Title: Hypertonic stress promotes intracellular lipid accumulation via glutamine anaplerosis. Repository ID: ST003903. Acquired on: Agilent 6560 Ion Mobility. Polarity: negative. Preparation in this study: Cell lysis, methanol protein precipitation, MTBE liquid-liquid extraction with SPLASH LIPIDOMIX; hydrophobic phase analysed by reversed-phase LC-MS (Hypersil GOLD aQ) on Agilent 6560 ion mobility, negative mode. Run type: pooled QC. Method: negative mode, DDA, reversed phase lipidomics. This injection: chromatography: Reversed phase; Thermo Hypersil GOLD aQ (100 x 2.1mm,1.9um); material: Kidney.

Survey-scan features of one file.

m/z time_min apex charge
301.0061 21.98 4.8e3 -
615.0309 21.98 4.6e3 -
353.0081 21.98 4.1e3 -
627.0305 21.98 3.8e3 -
637.0292 21.98 3.6e3 -
507.0208 21.98 3.6e3 -
419.0044 22.00 4.8e3 -
369.0035 22.00 4.8e3 -
493.0183 22.00 4.4e3 -
541.0256 22.00 3.9e3 -
343.0080 22.00 3.7e3 -
593.0275 22.00 3.6e3 -
851.0517 22.00 3.4e3 -
218.9883 22.00 3.4e3 -
259.0011 22.01 6.5e3 -
321.0050 22.01 4.7e3 -
559.0259 22.01 4.0e3 -
511.0261 22.01 4.0e3 -
463.0194 22.01 3.8e3 -
333.0071 22.01 3.8e3 -
685.0339 22.01 3.8e3 -
639.0288 22.01 3.7e3 -
427.0110 22.01 3.5e3 -
891.0543 22.01 3.4e3 -
643.0294 22.01 3.3e3 -
383.0116 22.03 5.5e3 -
359.0004 22.03 5.3e3 -
721.0434 22.03 4.3e3 -
597.0272 22.03 4.1e3 -
603.0262 22.03 4.0e3 -
393.0111 22.03 3.5e3 -
839.0497 22.03 3.5e3 -
683.0336 22.03 3.5e3 -
473.0128 22.04 4.6e3 -
577.0292 22.04 4.4e3 -
485.0178 22.04 3.9e3 -
305.0089 22.04 3.8e3 -
707.0405 22.04 3.7e3 -
407.0075 22.04 3.6e3 -
353.0110 22.06 4.2e3 -
